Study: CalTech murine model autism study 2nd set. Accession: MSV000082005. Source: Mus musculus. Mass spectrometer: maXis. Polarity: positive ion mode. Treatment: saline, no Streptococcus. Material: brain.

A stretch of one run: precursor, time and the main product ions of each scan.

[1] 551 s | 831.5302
184.0732/1.000; 264.2712/0.320; 266.9957/0.172; 283.9997/0.691; 530.5364/0.151; 548.5400/0.151; 575.3063/0.127; 649.5141/0.206; 811.6842/0.127; 813.5112/0.166
813.5472/0.179; 814.4933/0.129; 814.5470/0.105; 831.5349/0.172

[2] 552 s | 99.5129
88.0072/0.239; 97.0098/1.000; 98.0097/0.094

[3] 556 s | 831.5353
184.0733/0.918; 185.0759/0.123; 264.2671/0.148; 265.9854/0.125; 266.9971/0.156; 267.9935/0.122; 283.9986/1.000; 284.9951/0.096; 530.5427/0.105; 531.5511/0.083
548.5401/0.147; 575.2860/0.100; 649.5246/0.131; 814.5279/0.168

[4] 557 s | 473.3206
93.0683/0.102; 147.1150/0.102; 191.1165/0.111; 249.0708/0.777; 278.8612/0.083; 305.1339/0.198; 361.1900/0.812; 362.1975/0.408; 392.7831/0.092; 417.2623/0.471
418.2672/0.083; 471.3172/0.242; 471.3574/0.111; 473.3192/1.000

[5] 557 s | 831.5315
146.9841/0.071; 184.0739/0.849; 264.2654/0.254; 266.9930/0.242; 283.9996/1.000; 285.0015/0.232; 530.5295/0.148; 548.5389/0.115; 649.5224/0.142; 650.5146/0.123
795.5464/0.077; 813.5219/0.152; 814.5370/0.128; 831.5254/0.076

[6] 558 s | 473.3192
229.1019/0.108; 249.0644/0.182; 305.0975/0.115; 305.1324/0.628; 306.1319/0.304; 325.0174/0.128; 361.1587/0.115; 361.1971/1.000; 362.2013/0.240; 363.2080/0.149
417.2599/0.355; 418.2419/0.112; 471.3336/0.602; 473.3156/0.517

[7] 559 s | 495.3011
184.0713/0.048; 255.2921/0.042; 268.1832/0.048; 381.2325/0.048; 387.1178/0.061; 387.7010/0.048; 405.7398/0.038; 433.2817/0.054; 438.7243/0.054; 449.1235/0.056
475.3919/0.052; 476.3293/0.040; 493.2249/0.067; 495.3006/1.000

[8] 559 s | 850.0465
184.0772/0.157; 186.0854/0.072; 206.0619/0.064; 246.9168/0.076; 283.9980/0.060; 303.9832/0.078; 305.9803/0.408; 306.9813/0.153; 319.9372/0.094; 429.9496/0.063
675.9810/0.116; 808.0026/1.000; 808.9979/0.138; 850.0542/0.323

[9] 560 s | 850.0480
184.0721/0.232; 283.9998/0.106; 305.9825/0.402; 306.9703/0.112; 548.5466/0.083; 655.9628/0.083; 675.9899/0.103; 676.5143/0.083; 735.5826/0.097; 808.0020/1.000
809.0189/0.190; 810.0025/0.110; 846.5366/0.104; 850.0464/0.559

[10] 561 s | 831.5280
146.9843/0.213; 184.0757/0.778; 264.2719/0.281; 266.9990/0.417; 284.0016/1.000; 284.9992/0.243; 530.5286/0.143; 548.5345/0.206; 549.2949/0.172; 575.2957/0.272
630.6182/0.147; 649.5251/0.245; 650.5213/0.156; 813.5081/0.279

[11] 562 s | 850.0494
184.0753/0.135; 305.9811/0.408; 306.9882/0.056; 328.9651/0.045; 359.9465/0.059; 391.9245/0.050; 451.9627/0.046; 543.9633/0.062; 655.9843/0.062; 675.9775/0.095
808.0002/1.000; 809.0172/0.149; 846.6025/0.066; 850.0422/0.405

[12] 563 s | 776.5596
119.0868/0.123; 184.0744/1.000; 294.3175/0.113; 385.2758/0.609; 386.2763/0.214; 389.3065/0.435; 390.3016/0.185; 392.2990/0.161; 635.5460/0.292; 637.5543/0.137
694.0059/0.085; 721.4872/0.097; 758.5595/0.094; 776.5671/0.639

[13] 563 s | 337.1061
97.1023/0.186; 117.9835/0.078; 151.1500/0.124; 169.9963/0.120; 171.1134/0.095; 179.0754/0.099; 204.9169/0.128; 238.1188/0.203; 273.8935/0.074; 308.8608/0.074
321.3171/0.083; 331.8708/0.078; 335.1610/0.074; 337.1081/1.000

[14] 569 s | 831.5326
184.0734/0.747; 264.2678/0.164; 265.9822/0.169; 267.0024/0.281; 268.0016/0.169; 283.9989/1.000; 285.0038/0.151; 530.5320/0.219; 548.5350/0.180; 575.2919/0.151
650.5186/0.185; 651.5313/0.164; 813.5123/0.262; 814.5343/0.155

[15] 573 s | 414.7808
95.0836/0.139; 170.0097/0.124; 184.0732/1.000; 258.0017/0.241; 273.0132/0.174; 288.1538/0.114; 392.7694/0.114; 394.2678/0.258; 403.2757/0.874; 403.7813/0.370
404.2660/0.390; 404.7750/0.144; 405.2802/0.154; 412.2847/0.124

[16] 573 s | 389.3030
155.0173/0.045; 181.0276/0.063; 215.9502/0.038; 218.1169/0.043; 284.8178/0.043; 308.1256/0.023; 338.2455/0.036; 343.2378/0.054; 364.3027/0.034; 366.8147/0.034
387.1988/0.030; 387.2376/0.025; 387.6860/0.034; 389.3021/1.000

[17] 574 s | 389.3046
184.8818/0.037; 203.0844/0.025; 275.1166/0.048; 281.2339/0.027; 327.9086/0.046; 341.2122/0.036; 346.7539/0.030; 349.9195/0.052; 368.2843/0.028; 371.8483/0.036
385.2106/0.033; 387.1832/0.129; 387.3444/0.028; 389.3070/1.000

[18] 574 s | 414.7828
184.0746/1.000; 254.1811/0.116; 282.7762/0.108; 293.1567/0.116; 392.7856/0.112; 394.2685/0.303; 394.7819/0.116; 395.2685/0.101; 403.2742/0.843; 403.7754/0.430
404.2695/0.501; 404.7664/0.103; 405.2717/0.112; 413.2623/0.099

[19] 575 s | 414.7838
86.1069/0.095; 184.0745/1.000; 264.2702/0.103; 273.0195/0.088; 293.1585/0.105; 363.6608/0.086; 385.2639/0.105; 394.2722/0.206; 395.2799/0.116; 403.2751/0.838
403.7739/0.450; 404.2766/0.558; 405.7837/0.124; 413.1747/0.112

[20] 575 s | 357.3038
125.0006/0.113; 184.0755/1.000; 224.7887/0.072; 255.8813/0.087; 256.2326/0.101; 264.2707/0.569; 265.2703/0.185; 280.7174/0.069; 284.3015/0.124; 294.2306/0.069
333.8223/0.069; 352.8305/0.069; 355.2873/0.116; 357.3051/0.410

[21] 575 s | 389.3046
80.9464/0.059; 209.1533/0.052; 235.8995/0.069; 297.0808/0.059; 306.2412/0.057; 326.1616/0.062; 344.2170/0.071; 348.9590/0.074; 366.9690/0.062; 386.2967/0.118
387.1021/0.076; 387.1979/0.305; 387.2657/0.123; 389.3031/1.000

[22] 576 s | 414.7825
184.0737/0.735; 222.9641/0.098; 294.1667/0.106; 302.1568/0.144; 385.2691/0.171; 394.2704/0.261; 394.4595/0.081; 395.2687/0.173; 395.7780/0.159; 402.2289/0.100
403.2779/1.000; 403.7729/0.586; 404.2780/0.255; 404.7721/0.161

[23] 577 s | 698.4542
87.0440/0.068; 117.0925/0.029; 184.0722/0.056; 198.0849/0.029; 203.1351/0.039; 250.2085/0.025; 417.2437/0.046; 512.3362/0.027; 617.2530/0.027; 675.4412/0.040
675.9565/0.079; 695.9760/0.161; 696.4664/0.172; 698.4531/1.000

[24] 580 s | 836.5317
119.0868/0.055; 133.0996/0.048; 145.1027/0.071; 184.0744/0.178; 354.2801/0.067; 385.2737/0.085; 651.5353/1.000; 652.5407/0.519; 653.5437/0.099; 695.5023/0.850
696.5057/0.413; 697.5084/0.120; 834.5979/0.072; 836.5317/0.897

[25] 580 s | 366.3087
79.0537/0.045; 86.0937/0.055; 93.0786/0.028; 95.0875/0.050; 124.9994/0.043; 133.1001/0.028; 184.0736/1.000; 185.0793/0.034; 264.2715/0.706; 265.2746/0.136
284.2924/0.047; 357.2490/0.047; 357.3033/0.300; 357.8024/0.151

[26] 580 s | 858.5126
120.9670/0.223; 164.0081/0.135; 184.0696/0.122; 207.9985/1.000; 305.9863/0.448; 306.9789/0.210; 673.5224/0.282; 674.5281/0.179; 695.5067/0.198; 717.4988/0.470
718.4914/0.351; 854.5201/0.361; 855.4872/0.219; 856.5095/0.132

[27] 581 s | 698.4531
87.0430/0.199; 171.0961/0.047; 175.1315/0.047; 184.0742/0.073; 287.1844/0.085; 618.4194/0.047; 650.4167/0.071; 683.8925/0.043; 688.3922/0.046; 695.9698/0.246
696.4388/0.066; 696.4843/0.219; 696.9224/0.079; 698.4493/1.000

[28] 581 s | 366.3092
86.0950/0.030; 109.1119/0.025; 111.1185/0.026; 125.0007/0.118; 184.0739/1.000; 185.0777/0.094; 208.1979/0.027; 264.2238/0.025; 264.2690/0.651; 265.2775/0.035
284.2971/0.039; 357.3016/0.211; 357.8062/0.072; 358.3054/0.041

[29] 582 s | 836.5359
117.0708/0.050; 131.0853/0.044; 145.1016/0.043; 184.0739/0.128; 341.3052/0.084; 354.2999/0.041; 385.2750/0.049; 651.5349/1.000; 652.5381/0.436; 653.5420/0.107
695.5037/0.464; 696.5067/0.201; 697.5156/0.059; 836.5323/0.538

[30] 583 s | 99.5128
88.0065/0.230; 92.9488/0.132; 97.0096/0.842; 99.5128/1.000

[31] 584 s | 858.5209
120.9669/0.141; 184.0749/0.170; 207.9992/1.000; 252.2741/0.118; 264.2739/0.181; 305.9804/0.151; 651.5277/0.200; 673.5192/0.124; 674.5213/0.149; 787.4791/0.120
854.5303/0.256; 855.5134/0.118; 856.5135/0.168; 858.5207/0.838

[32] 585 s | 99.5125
88.0039/0.424; 97.0105/1.000; 98.0048/0.298

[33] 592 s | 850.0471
184.0735/0.202; 199.1559/0.071; 264.2672/0.100; 305.9815/0.316; 306.9855/0.083; 319.9554/0.073; 471.0186/0.066; 543.9640/0.069; 549.5400/0.073; 675.9905/0.098
808.0012/1.000; 809.0023/0.187; 809.9952/0.059; 850.0450/0.235

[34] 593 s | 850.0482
132.0694/0.049; 184.0172/0.040; 184.0728/0.125; 206.0483/0.042; 246.9028/0.054; 303.9899/0.052; 305.9846/0.152; 333.2363/0.040; 381.0421/0.040; 675.9763/0.068
808.0049/1.000; 808.9977/0.138; 835.5033/0.041; 850.0534/0.527

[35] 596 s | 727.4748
124.9996/0.044; 184.0743/1.000; 185.0785/0.028; 727.4748/0.113

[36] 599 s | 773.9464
138.0549/0.216; 144.0678/0.207; 164.0121/0.328; 184.0727/0.696; 204.0875/0.413; 264.2711/1.000; 274.0897/0.407; 292.1046/0.280; 307.2958/0.219; 366.1412/0.729
385.2719/0.243; 387.2868/0.289; 549.5392/0.234; 731.5004/0.210

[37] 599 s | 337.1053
135.1137/0.124; 184.8783/0.069; 188.0682/0.080; 222.1386/0.113; 223.1717/0.124; 228.8822/0.105; 248.8495/0.091; 251.1611/0.084; 256.2626/0.095; 274.8304/0.102
322.3186/0.087; 334.8324/0.102; 335.2144/0.149; 337.1075/1.000

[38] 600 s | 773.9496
120.9696/0.269; 144.0691/0.278; 184.0739/0.562; 204.0884/0.991; 264.2724/0.859; 274.0964/0.369; 282.2785/0.413; 366.1412/1.000; 367.1481/0.334; 385.2740/0.325
548.5370/0.288; 637.5613/0.303; 694.0020/0.266; 770.6837/0.250

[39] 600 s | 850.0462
175.1557/0.084; 175.9948/0.080; 184.0738/0.257; 299.9320/0.078; 303.9911/0.093; 305.9805/0.246; 431.9486/0.082; 564.9650/0.080; 675.9940/0.077; 783.7703/0.093
808.0032/1.000; 809.0060/0.223; 848.4515/0.084; 850.0421/0.538

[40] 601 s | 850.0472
84.0281/0.088; 125.0011/0.178; 175.9897/0.104; 184.0761/0.226; 264.2720/0.090; 299.9272/0.078; 305.9835/0.228; 675.9839/0.132; 807.9182/0.084; 808.0034/1.000
809.0056/0.353; 828.4184/0.102; 846.5868/0.096; 850.0425/0.481

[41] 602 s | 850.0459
184.0741/0.312; 245.9398/0.065; 267.0004/0.052; 305.9793/0.113; 432.3963/0.048; 451.9479/0.078; 523.9398/0.056; 675.9905/0.099; 696.0082/0.054; 807.9965/1.000
809.0057/0.221; 832.4451/0.051; 846.4369/0.089; 850.0416/0.341

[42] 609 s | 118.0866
116.9732/0.180; 117.9593/0.104; 117.9804/0.042; 118.0875/1.000; 118.1230/0.032

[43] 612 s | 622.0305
125.9911/0.039; 190.9999/0.032; 218.1517/0.032; 246.9272/0.047; 267.9458/0.030; 268.9312/0.028; 331.9557/0.039; 354.9582/0.031; 393.9775/0.033; 413.9785/0.041
539.9987/0.051; 619.3729/0.067; 620.3544/0.103; 622.0291/1.000

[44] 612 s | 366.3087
79.0556/0.053; 86.1006/0.063; 124.9992/0.146; 140.9110/0.107; 180.7889/0.047; 183.9848/0.055; 184.0756/1.000; 264.2693/0.485; 265.2727/0.067; 267.2757/0.065
284.2980/0.065; 357.2785/0.043; 357.2987/0.075; 357.8051/0.083

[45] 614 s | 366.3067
83.0829/0.062; 99.0451/0.060; 125.0000/0.255; 181.0066/0.051; 184.0746/1.000; 185.0802/0.059; 201.1700/0.051; 215.1687/0.070; 224.1720/0.060; 264.2687/0.590
265.2729/0.152; 349.3547/0.059; 357.3054/0.200; 364.2736/0.059

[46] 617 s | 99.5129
88.0023/0.064; 97.0084/1.000

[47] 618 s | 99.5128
78.9981/0.149; 90.5057/0.250; 97.0113/0.514; 98.0086/0.196; 99.5148/1.000

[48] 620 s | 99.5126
87.9928/0.167; 88.0073/0.153; 97.0094/1.000; 97.9997/0.088

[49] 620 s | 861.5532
163.1121/0.151; 207.9996/1.000; 415.1803/0.237; 416.1829/0.115; 441.3041/0.170; 471.2357/0.184; 527.3018/0.311; 637.2996/0.169; 651.5341/0.177; 673.5144/0.217
693.3633/0.212; 749.4286/0.199; 858.5267/0.831; 859.5322/0.489

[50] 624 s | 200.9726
102.0907/0.111; 107.0489/0.131; 120.0603/0.197; 154.0128/0.096; 155.9784/0.101; 177.9521/0.227; 179.1003/0.151; 197.9926/0.056; 200.9737/1.000

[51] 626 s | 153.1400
81.0705/0.083; 110.0354/0.106; 112.0170/0.064; 124.0870/0.094; 149.9596/0.128; 153.1401/1.000

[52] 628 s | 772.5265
87.0445/0.285; 184.0743/1.000; 204.0880/0.190; 264.2701/0.465; 265.2696/0.182; 274.0920/0.257; 366.1401/0.443; 385.2755/0.665; 629.5608/0.327; 631.5230/0.183
768.5900/0.175; 769.5945/0.173; 770.5696/0.335; 772.5208/0.500

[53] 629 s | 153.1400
112.9533/0.057; 112.9696/0.057; 115.9538/0.088; 134.1018/0.105; 135.0447/0.083; 153.1403/1.000

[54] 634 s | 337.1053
82.9457/0.069; 97.1002/0.116; 153.1299/0.076; 219.1708/0.066; 236.9105/0.063; 296.3315/0.076; 309.1118/0.066; 309.8966/0.063; 318.1103/0.066; 319.1599/0.082
335.1986/0.164; 335.2666/0.094; 335.3316/0.060; 337.1063/1.000

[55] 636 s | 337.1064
123.0434/0.112; 127.1047/0.065; 181.0735/0.135; 250.2092/0.117; 251.0543/0.098; 273.1425/0.051; 281.8445/0.112; 302.1783/0.075; 321.3051/0.117; 321.3290/0.173
335.1937/0.168; 335.2261/0.187; 337.1059/1.000

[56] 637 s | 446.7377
79.0547/0.541; 140.9863/0.607; 169.0155/0.918; 184.0774/1.000; 189.0083/0.656; 190.0033/0.557; 194.9920/0.672; 209.0176/0.607; 213.9482/0.852; 261.1103/0.705
289.0648/0.640; 292.0869/0.574; 326.2728/0.590; 354.2235/0.852

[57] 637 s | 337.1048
80.9449/0.048; 139.0748/0.059; 178.0808/0.051; 184.0768/0.056; 191.0036/0.045; 195.1041/0.079; 249.0275/0.040; 266.1415/0.051; 276.8702/0.068; 303.2921/0.088
313.2131/0.045; 335.2466/0.040; 335.3145/0.051; 337.1070/1.000

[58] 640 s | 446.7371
119.0846/0.453; 123.1177/0.628; 184.0771/0.465; 189.0061/0.558; 203.0232/0.651; 204.9982/0.674; 207.0640/0.512; 213.9407/0.616; 215.0221/0.512; 225.0533/0.477
229.0343/0.663; 250.0361/0.500; 326.2909/0.465; 385.1681/1.000

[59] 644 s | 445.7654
131.0914/0.286; 133.0998/0.308; 163.0139/0.564; 184.0746/1.000; 186.9930/0.391; 189.0067/0.301; 190.9648/0.263; 228.0415/0.278; 229.0475/0.308; 306.9914/0.256
326.2861/0.331; 354.2317/0.481; 385.1737/0.406; 399.2423/0.609

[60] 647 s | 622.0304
207.0836/0.030; 247.9899/0.028; 269.9399/0.028; 285.9455/0.046; 289.9442/0.057; 290.9231/0.039; 373.9767/0.028; 393.9722/0.028; 540.0074/0.036; 558.0121/0.082
607.3648/0.031; 619.3719/0.161; 620.3664/0.060; 622.0299/1.000

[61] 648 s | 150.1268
91.0547/0.138; 132.0993/0.111; 150.1296/1.000

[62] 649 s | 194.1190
107.0509/0.061; 116.9705/0.055; 135.0421/0.168; 194.1189/1.000

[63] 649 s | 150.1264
88.0731/0.045; 118.9698/0.114; 123.0897/0.089; 135.1025/0.086; 150.1261/1.000

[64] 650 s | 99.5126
74.9331/0.053; 80.9348/0.095; 89.0015/0.220; 97.0099/1.000

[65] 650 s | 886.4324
131.0313/0.233; 184.0754/0.218; 264.2705/1.000; 282.2827/0.211; 522.1412/0.181; 548.5395/0.490; 623.4897/0.193; 697.5239/0.254; 851.4258/0.193; 868.4180/0.514
869.4252/0.323; 872.6530/0.299; 882.6090/0.190; 883.5193/0.175

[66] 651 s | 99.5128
79.0024/0.185; 97.0098/1.000; 98.0080/0.108

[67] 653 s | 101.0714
74.9396/0.070; 101.0707/1.000

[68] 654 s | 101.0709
82.9353/0.053; 83.0867/0.077; 89.0030/0.130; 89.0264/0.038; 98.0091/0.124; 101.0707/1.000

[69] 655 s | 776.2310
184.0748/0.551; 223.0645/0.450; 225.0454/0.503; 285.0096/0.505; 297.0852/0.333; 299.0627/0.703; 355.0706/0.696; 359.0317/0.348; 371.1017/1.000; 372.1030/0.377
429.0901/0.269; 445.1244/0.354; 503.1111/0.260; 776.2418/0.225

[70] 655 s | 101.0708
89.0049/0.056; 98.0085/0.290; 99.0041/0.042; 101.0709/1.000

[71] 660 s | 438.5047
85.1002/0.040; 99.0802/0.043; 196.8715/0.032; 203.1052/0.031; 214.2498/0.031; 225.0423/0.042; 238.0493/0.031; 244.2633/0.109; 310.6685/0.031; 321.2438/0.032
367.1201/0.032; 369.1963/0.042; 378.2239/0.048; 438.5022/1.000

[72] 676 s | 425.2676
121.0643/0.500; 124.0166/0.871; 128.0668/0.463; 171.0120/0.611; 239.2305/0.537; 256.0290/0.444; 287.1124/0.500; 312.2666/0.500; 357.1647/0.871; 357.1998/0.463
405.7194/1.000; 416.2710/0.519; 417.2476/0.704; 423.3117/0.593

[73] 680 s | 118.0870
76.9307/0.022; 118.0861/1.000

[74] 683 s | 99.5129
88.0069/0.528; 97.0106/1.000

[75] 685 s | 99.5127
88.0042/0.244; 97.0095/1.000; 98.0061/0.124

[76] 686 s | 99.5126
79.4999/0.112; 97.0107/1.000; 97.5094/0.107; 98.0058/0.093

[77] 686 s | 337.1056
90.0604/0.037; 107.0479/0.064; 123.1159/0.056; 124.0489/0.056; 179.0680/0.053; 184.1487/0.064; 226.2209/0.056; 239.1277/0.099; 292.8969/0.043; 319.2472/0.045
335.1015/0.053; 335.2229/0.219; 337.1083/1.000

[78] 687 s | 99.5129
87.9947/0.136; 94.9474/0.157; 97.0098/1.000; 98.0083/0.387

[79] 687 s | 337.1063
125.0224/0.057; 133.0651/0.062; 142.9992/0.049; 221.1076/0.039; 265.0535/0.052; 278.2141/0.044; 334.6615/0.041; 335.0818/0.067; 335.1969/0.098; 335.2212/0.214
337.1085/1.000

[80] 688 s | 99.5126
89.0038/0.063; 90.5070/0.089; 91.0055/0.109; 97.0088/0.572; 99.5137/1.000

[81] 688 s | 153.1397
110.0747/0.066; 115.9664/0.083; 153.1389/1.000

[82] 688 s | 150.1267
120.0852/0.057; 121.9858/0.031; 122.0784/0.044; 124.0868/0.091; 150.1282/1.000

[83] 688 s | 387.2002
113.0590/0.065; 119.0844/0.070; 135.1189/0.073; 138.0222/0.079; 151.0768/0.073; 288.0750/0.062; 314.1959/0.073; 332.1033/0.087; 339.3536/0.152; 345.2327/0.079
385.1906/0.112; 385.2635/0.405; 385.2965/0.205; 387.1989/1.000

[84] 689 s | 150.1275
91.0575/0.174; 104.0266/0.076; 114.0882/0.048; 134.0985/0.050; 135.1053/0.098; 150.1304/1.000

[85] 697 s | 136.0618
93.0719/0.063; 117.9564/0.073; 119.0366/0.089; 136.0636/1.000

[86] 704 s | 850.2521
223.0657/0.410; 225.0459/0.292; 285.0077/0.447; 299.0631/0.792; 355.0722/1.000; 356.0705/0.450; 359.0320/0.763; 371.1043/0.817; 372.1010/0.289; 429.0961/0.296
445.1252/0.438; 446.1204/0.347; 807.9994/0.743; 850.2573/0.400

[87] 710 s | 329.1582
97.0584/0.055; 125.0564/0.064; 189.1679/0.070; 234.9023/0.055; 236.1246/0.087; 239.8765/0.058; 255.8880/0.067; 264.8913/0.075; 281.9062/0.067; 283.8998/0.067
288.3189/0.055; 288.9647/0.064; 307.9915/0.070; 329.1589/1.000

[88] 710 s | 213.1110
126.0168/0.037; 130.0894/0.436; 155.1785/0.061; 213.1133/1.000

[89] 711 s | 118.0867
76.9305/0.070; 118.0858/1.000

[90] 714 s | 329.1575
95.0207/0.079; 105.0723/0.102; 184.8936/0.089; 207.1242/0.086; 230.8867/0.089; 240.8762/0.083; 258.8910/0.111; 263.8885/0.105; 265.8882/0.105; 281.8916/0.178
283.1581/0.117; 285.1908/0.086; 296.2356/0.092; 329.1600/1.000

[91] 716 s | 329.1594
190.8994/0.111; 205.1955/0.116; 230.8925/0.131; 231.8870/0.101; 236.0943/0.162; 247.8836/0.106; 251.1913/0.116; 263.8824/0.172; 283.1502/0.217; 305.6830/0.116
306.8768/0.121; 310.0272/0.182; 327.2240/0.252; 329.1554/1.000
